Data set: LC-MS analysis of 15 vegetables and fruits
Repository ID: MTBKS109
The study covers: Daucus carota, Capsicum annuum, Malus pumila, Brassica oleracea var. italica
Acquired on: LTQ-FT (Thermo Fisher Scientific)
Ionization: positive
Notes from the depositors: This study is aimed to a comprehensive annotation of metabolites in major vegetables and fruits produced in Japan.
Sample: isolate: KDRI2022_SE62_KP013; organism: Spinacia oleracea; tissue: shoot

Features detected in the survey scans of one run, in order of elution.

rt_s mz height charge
2960 692.366 4.5e5 -
2960 611.379 2.3e5 -
2965 679.297 7.6e6 1
2969 677.282 1.4e6 1
2969 1179.513 3.1e5 1
2984 659.271 5.5e5 1
2999 865.378 2.3e5 1
3004 826.367 6.2e5 1
3007 679.297 5.0e7 1
3007 1357.593 1.7e6 1
3007 522.224 4.9e5 1
3007 717.254 4.3e5 1
3007 647.268 4.1e5 1
3007 724.355 2.5e5 1
3013 1013.452 2.2e5 1
3017 952.376 2.0e5 1
3026 763.282 5.9e5 1
3030 709.310 3.4e5 1
3035 507.113 4.4e6 1
3035 693.278 2.0e5 -
3053 537.123 3.9e7 1
3053 1073.241 2.6e6 1
3053 361.091 8.4e5 1
3053 839.333 2.0e5 1
3061 805.329 8.0e5 1
3061 841.350 5.2e5 1
3061 797.361 2.1e5 1
3061 547.145 2.0e5 -
3065 1213.402 4.8e5 1
3065 763.286 2.4e5 1
3069 677.281 9.5e6 1
3069 659.271 6.0e6 1
3069 677.783 9.2e5 1
3069 693.277 4.0e5 1
3069 627.245 2.8e5 1
3069 676.273 2.0e5 -
3072 675.267 2.0e5 -
3079 407.218 8.7e5 2
3089 783.161 2.3e5 -
3089 762.370 2.0e5 -
